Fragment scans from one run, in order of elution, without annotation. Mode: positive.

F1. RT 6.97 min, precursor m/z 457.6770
peak_mz	height
267.1710	196
285.1345	197
323.1727	133
351.1661	124
369.1656	135
421.2540	304
438.2248	255
439.2269	1000
440.1745	202
441.2990	375

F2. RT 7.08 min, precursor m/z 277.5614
peak_mz	height
107.1449	207
121.1551	431
135.1258	912
149.1419	1000
161.1069	204
163.1192	354
177.0982	182
195.1189	222
241.1718	702
259.1377	610

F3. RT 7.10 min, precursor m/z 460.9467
peak_mz	height
267.1112	363
269.2070	299
285.1315	622
313.1912	388
337.1867	400
355.1597	380
425.2435	451
441.2331	954
442.3155	324
443.2426	1000

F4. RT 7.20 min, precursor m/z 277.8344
peak_mz	height
121.1255	511
135.1499	592
149.1325	452
163.1789	495
177.1053	365
231.1027	302
241.1637	431
243.2757	500
259.2289	1000
261.1619	827

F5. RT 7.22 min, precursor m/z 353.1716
peak_mz	height
179.1317	219
249.9958	189
292.1052	226
294.1279	333
307.1622	239
308.0384	218
333.1686	989
334.2089	572
335.1826	1000
336.1837	251

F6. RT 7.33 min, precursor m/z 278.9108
peak_mz	height
121.1380	100
135.1494	230
147.0995	163
149.1514	207
163.1717	165
241.1273	249
243.1915	215
259.1568	1000
260.1258	159
261.1962	365

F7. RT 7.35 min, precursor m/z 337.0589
peak_mz	height
235.0954	56
245.0826	36
291.1442	41
299.1290	49
301.1959	75
317.1711	1000
318.1983	217
318.8607	42
319.1962	900
320.2403	72

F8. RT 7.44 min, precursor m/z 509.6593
peak_mz	height
301.1914	68
311.1071	65
346.1555	210
362.1670	117
365.1671	59
410.1833	799
411.1400	167
464.2346	169
481.2132	1000
482.2052	292

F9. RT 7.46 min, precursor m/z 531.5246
peak_mz	height
352.2720	193
369.1406	116
370.2484	595
460.1020	134
503.2088	1000
504.2128	414
512.1588	527
513.2883	391
514.3297	178
515.1698	125

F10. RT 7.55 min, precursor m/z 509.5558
peak_mz	height
311.1201	64
346.1606	260
362.1337	134
365.1122	61
410.1409	757
411.1524	146
464.2090	230
465.2493	56
481.2271	1000
482.2182	275

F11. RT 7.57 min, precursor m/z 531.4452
peak_mz	height
370.2974	624
400.7106	295
483.3687	838
495.3214	546
503.1556	616
504.1816	568
512.1951	848
513.1506	1000
513.3340	499
514.2935	434

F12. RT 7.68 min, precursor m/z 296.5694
peak_mz	height
183.0985	160
185.0737	80
241.1672	80
243.2072	135
259.1678	119
261.1616	190
277.1883	979
278.2028	541
279.2111	1000
280.2336	66

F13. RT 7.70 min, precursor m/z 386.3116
peak_mz	height
225.2091	34
254.2341	53
274.1847	49
332.2217	36
350.2511	642
351.2211	67
366.2780	95
367.2324	107
368.2722	1000
369.2366	97

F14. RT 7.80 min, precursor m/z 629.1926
peak_mz	height
202.9840	1000
321.1875	690
323.2770	370
329.2110	517
597.3417	474
599.2711	601
610.2224	778
611.2712	948
612.2774	829
627.2745	513

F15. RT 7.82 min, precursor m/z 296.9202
peak_mz	height
135.1729	103
179.1544	104
183.1001	335
185.1020	364
259.1642	87
261.1924	74
277.1960	1000
278.2101	470
279.1966	605
280.1666	94

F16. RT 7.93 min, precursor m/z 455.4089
peak_mz	height
203.0291	715
279.1338	271
293.2290	923
295.2004	266
335.2331	893
337.1819	730
355.1496	486
436.1771	332
437.1818	1000
438.2700	559

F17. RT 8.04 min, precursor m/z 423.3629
peak_mz	height
260.2169	299
295.1317	1000
295.2961	375
324.0643	284
351.0611	496
365.9839	354
369.0872	706
404.2375	331
405.2659	767
407.2804	314

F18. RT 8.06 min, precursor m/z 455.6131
peak_mz	height
203.0019	676
293.2457	318
337.2690	348
355.1116	343
409.2313	517
419.3011	376
436.3242	577
437.2463	1000
438.2194	940
439.2567	778

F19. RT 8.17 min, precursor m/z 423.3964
peak_mz	height
279.1008	173
293.0450	256
337.1725	238
353.0830	179
367.1498	172
369.1060	214
387.1656	172
404.1705	442
405.2316	1000
406.2589	347

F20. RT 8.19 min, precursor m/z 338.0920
peak_mz	height
194.0895	554
247.1748	172
291.2174	237
293.1502	201
302.2487	251
303.2785	281
318.2377	1000
319.2772	554
320.0514	227
320.2657	319

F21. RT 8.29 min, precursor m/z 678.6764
peak_mz	height
331.1425	66
332.1528	77
349.1470	74
350.0897	156
367.1304	1000
368.1065	357
369.1336	99
511.1084	694
512.1188	202
660.2045	72

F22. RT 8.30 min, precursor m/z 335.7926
peak_mz	height
175.1242	118
194.1015	1000
208.1265	688
241.1229	159
260.1975	90
276.2876	93
316.1488	152
317.1796	228
318.2166	106
319.2401	229

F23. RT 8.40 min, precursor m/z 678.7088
peak_mz	height
367.1508	1000
368.1765	449
369.1461	564
511.0719	443
512.0812	207
513.1491	238
642.2500	195
660.2631	429
661.2657	283
662.2914	236

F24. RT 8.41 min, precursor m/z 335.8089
peak_mz	height
151.1148	153
153.0950	165
180.1004	1000
194.1124	247
208.1497	357
219.2104	143
316.1441	302
317.1241	743
318.1891	195
325.6797	133

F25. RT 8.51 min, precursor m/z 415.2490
peak_mz	height
119.0960	1000
120.1403	135
127.0737	92
133.1010	197
246.9924	85
277.0852	131
295.0541	410
395.3842	76
396.2748	112
397.2265	238

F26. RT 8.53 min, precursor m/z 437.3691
peak_mz	height
303.0905	1000
304.1356	143
309.2251	151
323.1477	336
324.1572	251
401.3076	112
417.2140	113
418.1844	168
418.3739	162
419.2487	427

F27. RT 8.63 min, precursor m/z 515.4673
peak_mz	height
340.2636	65
396.2042	105
397.0657	64
479.3198	62
480.4316	59
487.2477	1000
488.1719	365
496.3044	88
497.1674	209
498.2043	93

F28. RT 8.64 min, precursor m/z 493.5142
peak_mz	height
295.1295	59
301.1489	86
346.1755	322
347.1684	84
349.1674	67
394.1558	862
395.1593	245
448.1920	196
465.2744	1000
466.2395	306

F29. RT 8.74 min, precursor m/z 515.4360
peak_mz	height
309.0959	569
353.1843	232
396.1596	254
444.1992	232
459.2157	231
487.2184	1000
488.2984	387
496.2662	412
497.3470	376
498.2285	627

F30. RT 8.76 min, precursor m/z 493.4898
peak_mz	height
261.1280	101
287.0528	154
320.2399	139
346.1431	288
347.1415	92
394.1608	799
395.1327	246
448.1875	132
465.2198	1000
466.2156	238

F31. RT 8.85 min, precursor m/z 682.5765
peak_mz	height
352.1618	38
478.1946	54
495.2071	72
513.1908	1000
514.2201	223
646.3308	88
647.3124	153
648.3391	49
664.3005	44
665.4026	74

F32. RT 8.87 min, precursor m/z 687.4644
peak_mz	height
335.1181	290
337.1020	204
353.1218	773
354.0782	238
355.1316	434
649.2930	294
650.3145	194
667.3424	1000
668.3300	681
669.3513	625

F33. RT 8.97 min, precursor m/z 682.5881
peak_mz	height
369.1113	131
513.1962	1000
514.2188	259
515.1997	129
623.2038	184
647.2723	187
663.3102	232
664.2192	125
665.3069	206
666.3291	142

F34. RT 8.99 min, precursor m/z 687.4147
peak_mz	height
353.1004	294
371.1788	259
515.1913	267
516.1869	864
651.3192	288
667.2746	1000
668.4039	644
669.2775	880
670.2469	295
685.1926	627

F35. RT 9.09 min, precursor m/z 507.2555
peak_mz	height
184.0767	191
360.1555	318
394.1541	460
408.1552	470
462.2101	195
479.2420	1000
480.2786	342
488.2768	858
489.2702	454
490.2757	198

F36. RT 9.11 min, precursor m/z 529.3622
peak_mz	height
341.0475	314
458.1080	541
469.1928	580
483.1104	750
484.2415	547
501.1729	958
502.2031	346
510.3305	684
511.2778	1000
513.4009	336

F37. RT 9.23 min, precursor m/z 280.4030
peak_mz	height
147.0992	81
149.1201	82
161.1623	100
165.1813	99
175.1664	95
179.1869	94
245.2058	905
246.2920	187
263.2223	1000
264.2311	180

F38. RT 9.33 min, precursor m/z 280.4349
peak_mz	height
147.1336	86
161.1794	100
163.1772	80
165.1593	76
179.1707	78
189.1811	94
245.2226	1000
246.2592	129
263.2114	968
264.2144	147

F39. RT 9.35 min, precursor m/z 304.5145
peak_mz	height
189.1660	104
212.2317	1000
213.2085	169
229.0961	84
263.2369	61
269.1183	65
285.0758	168
285.2683	77
286.2676	267
287.2221	131

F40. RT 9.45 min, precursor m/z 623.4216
peak_mz	height
369.1195	354
423.1718	1000
424.2258	158
477.1921	261
495.1935	390
496.1635	143
551.1594	772
552.2217	164
569.1625	743
570.2515	147

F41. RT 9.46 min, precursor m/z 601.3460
peak_mz	height
201.0855	424
318.2350	202
329.0759	289
401.1678	1000
402.1391	234
529.1655	740
530.1877	151
539.3641	160
583.2178	318
584.2272	190

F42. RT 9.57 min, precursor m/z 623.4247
peak_mz	height
369.0537	234
423.2247	865
477.2430	345
495.2392	473
551.1950	830
552.2266	294
569.1736	1000
604.2698	702
605.2571	748
606.3479	452

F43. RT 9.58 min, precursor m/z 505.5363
peak_mz	height
299.1775	655
300.1433	114
348.1429	51
349.1194	1000
350.1273	180
351.0556	33
487.2897	45
489.2430	32

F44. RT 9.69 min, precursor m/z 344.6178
peak_mz	height
118.1258	50
120.1432	1000
121.1239	47
300.3159	619
301.2367	114

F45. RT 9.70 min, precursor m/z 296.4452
peak_mz	height
121.1266	32
170.1359	38
233.2057	38
243.2437	110
261.2048	157
262.2020	38
278.2544	38
279.2026	1000
280.1885	197

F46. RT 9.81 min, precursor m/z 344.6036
peak_mz	height
120.1149	563
163.0603	1000
164.1074	146
240.2664	215
245.0684	172
268.2480	369
283.2357	211
300.3419	568
301.2433	223
325.2264	321

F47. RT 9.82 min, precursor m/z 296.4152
peak_mz	height
105.1165	120
143.0864	201
233.2055	226
243.1751	184
249.1146	73
261.1785	207
277.1729	256
278.2535	81
279.2026	1000
280.2097	178

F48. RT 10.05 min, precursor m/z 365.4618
peak_mz	height
197.9969	115
232.0943	114
243.0480	1000
274.2515	119
305.1016	174
320.2065	433
346.2119	328
347.2765	329
348.1078	238
353.1657	196

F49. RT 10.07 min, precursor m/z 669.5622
peak_mz	height
317.2426	205
419.1386	297
463.2036	392
557.2631	291
633.2648	170
649.3519	481
650.3003	773
651.3251	1000
652.3332	967
653.3371	196

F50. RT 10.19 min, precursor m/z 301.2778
peak_mz	height
170.9077	250
181.0616	118
201.1468	102
244.9958	1000
246.1086	146
264.0844	143
265.1465	49
282.1155	103
282.9272	48
283.2336	73

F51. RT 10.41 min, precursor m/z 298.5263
peak_mz	height
160.9593	210
216.0844	258
238.1657	209
262.1966	221
263.2530	718
279.1526	302
279.3284	212
280.1951	526
281.1839	1000
282.2457	239

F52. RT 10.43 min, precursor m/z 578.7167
peak_mz	height
301.1049	1000
302.2058	153
313.1728	269
405.2016	217
519.2847	166
559.2634	301
559.4604	142
560.2854	618
561.3960	458
562.3048	221

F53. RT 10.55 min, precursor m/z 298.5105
peak_mz	height
108.9594	112
149.1617	144
151.1781	112
186.1485	120
187.1781	121
189.9273	113
261.0923	236
262.1905	223
279.2234	1000
280.1513	543

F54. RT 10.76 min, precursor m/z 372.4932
peak_mz	height
123.0246	220
316.6780	144
317.1395	180
328.3285	610
329.3962	301
335.2447	216
351.1985	204
353.2878	1000
354.2392	262
355.3264	164

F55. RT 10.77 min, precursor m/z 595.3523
peak_mz	height
331.1578	467
375.1672	324
469.1803	719
470.2844	276
509.1997	839
576.3863	1000
577.2850	903
578.1729	561
578.5024	551
579.3428	453

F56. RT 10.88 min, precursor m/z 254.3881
peak_mz	height
109.1268	76
135.1171	131
137.1537	72
149.1774	219
153.1697	59
163.1999	182
219.2294	1000
220.2038	98
237.1794	648
238.1219	59

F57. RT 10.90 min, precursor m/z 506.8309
peak_mz	height
150.0689	244
299.1444	579
349.1280	1000
381.1889	398
391.2430	185
406.1547	182
487.3839	256
488.2926	201
489.3019	336
490.2768	194

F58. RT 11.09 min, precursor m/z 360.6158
peak_mz	height
259.1707	55
268.3090	1000
269.3144	160
341.3520	41

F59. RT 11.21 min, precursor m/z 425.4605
peak_mz	height
281.1707	105
309.0865	38
365.1696	1000
366.1743	146
369.1820	43
407.2585	133
408.2580	52

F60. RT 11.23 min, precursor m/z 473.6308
peak_mz	height
391.0930	226
392.2970	187
427.2546	239
429.1958	180
437.3655	164
438.3626	166
443.3948	168
454.2626	706
455.2712	1000
456.2872	562

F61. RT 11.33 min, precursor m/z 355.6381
peak_mz	height
143.0484	422
172.9873	205
186.2361	1000
215.2560	339
227.0844	212
293.0551	197
294.1469	184
313.1341	229
336.2378	633
337.2582	182

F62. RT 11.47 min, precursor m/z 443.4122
peak_mz	height
261.0990	161
283.1400	102
301.1824	418
355.1747	151
397.3229	247
398.2890	114
407.2961	228
408.3018	99
425.2492	1000
426.2414	329

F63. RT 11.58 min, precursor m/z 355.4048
peak_mz	height
189.0489	160
247.2935	145
263.1977	246
319.3926	178
335.1709	165
335.3838	132
336.2943	374
337.2244	1000
338.2510	125
345.0530	107

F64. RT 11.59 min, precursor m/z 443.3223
peak_mz	height
261.1479	151
301.1622	128
355.3257	78
379.2897	98
397.2546	86
407.2598	132
423.2755	224
424.2908	268
425.2748	1000
426.2768	288

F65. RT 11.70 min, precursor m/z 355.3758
peak_mz	height
146.0960	202
149.1154	216
263.2397	283
267.0742	270
308.2223	392
325.0314	216
329.2408	212
336.1629	682
337.2195	1000
338.1166	397

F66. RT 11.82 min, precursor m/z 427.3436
peak_mz	height
283.1281	98
285.1869	239
301.1516	131
311.2587	118
381.2814	237
391.2679	263
392.2999	114
407.3054	111
409.2663	1000
410.2695	309

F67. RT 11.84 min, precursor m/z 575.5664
peak_mz	height
282.1031	429
306.1063	482
487.2915	367
530.3817	419
531.3282	440
556.2980	702
557.2401	403
558.3917	1000
559.2838	306
565.4034	357

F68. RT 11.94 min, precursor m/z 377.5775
peak_mz	height
157.1361	727
159.1575	904
171.1276	1000
183.1086	147
185.1442	151
197.1193	436
211.1501	204
251.1937	278
253.1675	484
293.2029	353

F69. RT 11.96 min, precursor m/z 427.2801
peak_mz	height
283.1187	149
315.2285	291
339.2124	207
365.2071	211
381.3070	228
390.2619	155
407.2798	369
408.2378	273
409.2904	1000
410.3650	244

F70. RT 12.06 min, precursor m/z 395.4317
peak_mz	height
228.2375	154
251.1676	205
269.2166	340
293.2090	342
307.2433	211
311.2268	1000
312.2498	181
376.2696	155
377.2942	772
378.3279	337

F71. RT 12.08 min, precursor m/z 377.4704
peak_mz	height
142.0969	229
157.0982	1000
158.0493	200
159.1390	787
171.1512	801
185.0770	446
197.1027	571
251.1216	496
253.2030	324
293.2298	671

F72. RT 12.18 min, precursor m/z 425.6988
peak_mz	height
285.1199	437
301.1686	233
321.2969	134
365.1533	119
379.2635	127
381.2822	318
391.2616	122
407.2738	1000
408.2368	266
409.2521	255

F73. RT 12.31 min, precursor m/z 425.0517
peak_mz	height
281.1691	218
310.1303	192
313.2916	244
315.0791	355
367.1492	309
391.2530	178
405.2626	454
406.2560	194
407.2224	1000
408.2164	168

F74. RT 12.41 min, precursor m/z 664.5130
peak_mz	height
334.1115	1000
335.2097	332
551.3804	631
552.3274	335
607.3163	363
608.3904	178
645.3526	446
646.4639	361
647.4056	521
662.3897	598

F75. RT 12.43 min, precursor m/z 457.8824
peak_mz	height
212.2393	193
366.4419	1000
411.2681	64
421.3271	57
439.2628	85
440.4220	44

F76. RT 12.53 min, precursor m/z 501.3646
peak_mz	height
261.1182	265
439.2056	175
456.2180	347
457.3591	329
465.2169	180
482.3828	1000
483.3637	578
484.2755	509
485.4465	171
499.3662	167

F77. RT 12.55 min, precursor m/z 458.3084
peak_mz	height
206.0695	236
270.1256	217
284.1722	231
367.4547	433
411.2515	239
412.3625	252
421.2385	308
438.4103	450
439.2538	738
440.3150	1000

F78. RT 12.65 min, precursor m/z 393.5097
peak_mz	height
227.1402	86
249.1873	143
251.1285	69
267.1479	370
268.1356	166
291.1534	128
305.2209	115
309.2034	202
375.2857	1000
376.2782	359

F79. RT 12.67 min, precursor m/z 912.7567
peak_mz	height
483.2193	139
501.1682	165
679.2533	115
841.3694	1000
842.3604	524
868.4578	131
869.4396	423
870.3984	227
894.3989	357
895.3951	207

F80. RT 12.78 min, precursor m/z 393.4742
peak_mz	height
227.1454	106
249.1583	94
267.1449	312
268.1446	202
291.1519	153
305.1896	116
309.1661	106
323.2423	125
375.2889	1000
376.2844	126

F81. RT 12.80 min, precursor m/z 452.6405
peak_mz	height
309.1069	336
325.1420	296
410.2682	450
411.1922	758
413.2159	1000
431.9591	213
432.2498	171
432.9834	183
433.3346	236
434.2961	191

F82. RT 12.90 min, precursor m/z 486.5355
peak_mz	height
212.2162	33
315.2062	1000
316.1623	294
317.2031	34
394.4405	408
395.4380	110
440.3939	42
440.7899	83
441.1541	87
467.2496	43

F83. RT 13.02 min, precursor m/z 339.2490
peak_mz	height
109.0528	154
149.1194	120
164.2093	107
185.0947	188
205.2500	240
223.0843	96
249.2091	126
303.3108	467
319.2632	409
321.2175	1000

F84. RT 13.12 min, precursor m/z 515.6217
peak_mz	height
422.5205	587
449.2601	480
471.3500	315
472.4524	414
496.4288	375
497.3156	1000
498.3145	536
499.2404	444
507.2505	836
507.7440	491

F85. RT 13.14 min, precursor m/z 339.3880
peak_mz	height
170.9711	808
185.0042	1000
188.9174	303
199.0204	380
227.0692	309
237.0498	248
240.9706	285
255.0876	245
297.0906	255
321.3291	256

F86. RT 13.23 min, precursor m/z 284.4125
peak_mz	height
149.1468	114
171.1026	145
195.1319	108
213.1569	139
239.1353	91
247.1954	706
261.7407	93
265.2125	1000
266.1487	245
274.0219	90

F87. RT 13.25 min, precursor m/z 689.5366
peak_mz	height
351.2221	241
353.2122	306
391.2818	222
409.1933	293
496.4590	216
515.3463	421
523.3121	220
524.3463	248
671.4050	201
687.3727	1000

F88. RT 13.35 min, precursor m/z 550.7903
peak_mz	height
282.3130	85
294.2841	1000
295.2596	245
296.3163	38
300.2722	266
301.3330	31
302.2612	38
326.2333	31
532.5168	77
533.3947	39

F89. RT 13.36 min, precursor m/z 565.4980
peak_mz	height
181.1034	314
195.0554	349
281.2031	168
314.3095	258
315.2473	320
316.3448	698
317.2692	855
333.1990	237
340.2939	1000
341.3054	172

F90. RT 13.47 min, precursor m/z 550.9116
peak_mz	height
280.2623	105
294.3347	226
295.2999	74
296.2917	1000
297.3109	344
298.2725	244
300.2488	201
370.2449	78
370.7665	105
532.3776	112

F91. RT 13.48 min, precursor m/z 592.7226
peak_mz	height
340.2842	1000
341.3035	258
342.3295	607
343.3803	100
344.2843	33
411.2751	31
478.3527	36

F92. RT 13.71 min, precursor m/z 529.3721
peak_mz	height
270.2965	1000
300.1798	107
302.3035	104
457.9690	134
480.1800	116
483.1139	213
483.3354	140
485.1881	123
510.3217	283
512.3827	132

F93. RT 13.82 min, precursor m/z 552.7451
peak_mz	height
282.3120	91
296.3103	1000
297.3362	235
300.2966	234
534.5566	59

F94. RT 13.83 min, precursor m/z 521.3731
peak_mz	height
151.0688	533
195.0285	373
270.3333	450
357.2817	456
419.3316	1000
420.4009	521
448.3235	396
462.3844	430
477.2968	376
504.3188	639

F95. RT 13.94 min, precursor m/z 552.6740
peak_mz	height
296.2863	1000
297.3621	203
298.3016	112
300.3480	182
477.3487	647
478.3490	149
515.3474	88
533.2965	85
534.5262	96
535.3191	75

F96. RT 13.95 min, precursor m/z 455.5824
peak_mz	height
216.0291	494
235.1453	392
341.8329	354
386.1254	335
396.3694	567
420.3676	336
421.2566	500
437.2715	1000
438.2180	448
453.4642	604

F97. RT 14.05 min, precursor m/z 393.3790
peak_mz	height
149.0177	1000
150.0201	196
166.9670	167
170.1164	103
260.7675	219
278.9281	299
279.1055	154
281.1444	948
282.0887	123
375.2933	142

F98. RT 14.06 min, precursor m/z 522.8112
peak_mz	height
151.0829	38
271.3172	186
296.3474	38
298.3735	1000

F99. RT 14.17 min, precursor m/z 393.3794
peak_mz	height
149.0417	835
166.9920	316
260.9286	188
279.0852	221
281.2014	1000
364.3963	404
366.3766	219
373.1863	183
375.3074	165
376.3562	196

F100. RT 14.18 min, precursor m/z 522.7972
peak_mz	height
151.0921	377
195.0498	228
298.3229	1000
299.3010	203
360.2183	401
361.2970	184
403.3108	158
419.3720	612
420.2416	248
505.3252	187

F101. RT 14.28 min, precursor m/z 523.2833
peak_mz	height
151.0794	1000
180.9770	104
195.0009	335
238.9894	129
252.9648	110
275.1803	183
315.1893	181
359.2599	134
417.3311	78
418.3752	70

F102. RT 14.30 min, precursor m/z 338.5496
peak_mz	height
135.1677	181
137.1062	87
149.0981	169
219.0950	83
247.2982	111
254.1805	174
282.2648	83
303.2574	815
321.2606	1000
322.3572	119

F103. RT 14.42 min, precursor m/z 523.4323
peak_mz	height
151.1078	1000
195.0186	323
270.2785	306
275.2148	332
298.3556	388
407.3195	294
465.3293	828
504.4089	381
505.3744	427
521.4106	260

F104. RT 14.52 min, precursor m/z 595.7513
peak_mz	height
299.1594	157
325.1469	1000
326.1494	257
523.4391	60
524.2999	52
525.3796	52

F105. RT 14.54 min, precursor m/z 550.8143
peak_mz	height
296.2639	117
298.3508	1000
299.3428	185
343.1988	107
393.1580	81
439.2792	164
491.2639	75
505.3186	141
531.4095	195
533.3070	168

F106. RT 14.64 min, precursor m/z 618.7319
peak_mz	height
239.1882	43
243.1671	72
261.1723	110
285.1949	49
303.1514	75
537.4254	96
555.4408	1000
556.4324	381
557.4844	81
573.3865	44

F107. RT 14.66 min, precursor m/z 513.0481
peak_mz	height
197.1237	52
213.0860	101
255.1412	886
256.0748	91
327.1761	107
452.3343	45
469.5219	87
494.3049	43
495.4894	41
511.3818	1000

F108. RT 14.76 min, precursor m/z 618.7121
peak_mz	height
239.1051	54
243.1853	84
261.1337	160
285.1643	65
303.1500	58
537.3802	87
555.4077	1000
556.3925	369
557.4019	65
573.3547	59

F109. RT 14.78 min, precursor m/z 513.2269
peak_mz	height
215.0868	80
255.1352	624
256.1290	156
327.2094	116
467.2892	69
477.3600	212
494.3845	129
495.1993	80
496.3470	123
511.3127	1000

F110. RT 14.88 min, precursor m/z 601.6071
peak_mz	height
289.0862	1000
290.1619	215
332.1009	71
345.1635	649
346.1570	136
375.3080	68
393.2048	244
394.2792	68
483.3112	118
583.3795	80

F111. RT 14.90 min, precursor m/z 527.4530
peak_mz	height
197.1450	153
255.1594	660
256.1506	280
327.1590	217
458.2065	106
508.3086	105
509.4352	128
510.4242	210
511.3661	101
525.3826	1000

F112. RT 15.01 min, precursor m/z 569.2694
peak_mz	height
255.1303	312
271.1705	163
311.1780	73
313.1578	1000
314.2013	102
325.1186	174
371.1608	51
535.3358	70
550.4949	74
567.3693	111

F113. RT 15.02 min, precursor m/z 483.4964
peak_mz	height
185.1162	271
283.2000	370
342.2124	339
437.2961	339
463.2777	358
464.3859	943
465.3501	1000
466.3504	390
467.0007	213
481.3830	241

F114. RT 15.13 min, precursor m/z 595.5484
peak_mz	height
313.1175	309
325.1457	1000
326.1602	171
336.3101	230
337.2979	262
342.3253	276
343.1556	151
343.4129	133
537.4119	157
593.4409	484

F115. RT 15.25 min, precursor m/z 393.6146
peak_mz	height
199.1562	93
211.1188	77
251.1999	54
267.1889	189
268.1852	1000
269.1936	383
270.2007	61
309.2297	77
335.2839	143
375.2776	55

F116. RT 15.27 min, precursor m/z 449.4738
peak_mz	height
185.0949	1000
195.2093	297
200.0817	576
222.0840	199
321.1469	187
370.0216	251
403.3661	276
409.3975	326
419.3176	240
434.1468	224

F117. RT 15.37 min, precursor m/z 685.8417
peak_mz	height
405.2407	451
456.1162	1000
515.2748	775
543.2717	819
571.3527	449
613.4171	488
617.3976	796
632.4282	871
641.5535	512
683.4907	807

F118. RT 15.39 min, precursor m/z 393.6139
peak_mz	height
199.1095	99
211.0960	89
251.1705	72
267.1530	203
268.1777	1000
269.1516	438
283.2422	55
309.1909	94
335.2436	123
375.2403	52

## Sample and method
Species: Fungi
Acquired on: amaZon X
Preparation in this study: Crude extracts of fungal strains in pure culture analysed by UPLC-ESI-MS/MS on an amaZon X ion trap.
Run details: method: UPLC-ESI-MS/MS, amaZon X; material: crude extract of pure fungal culture; setting: root endosphere isolate
Dataset: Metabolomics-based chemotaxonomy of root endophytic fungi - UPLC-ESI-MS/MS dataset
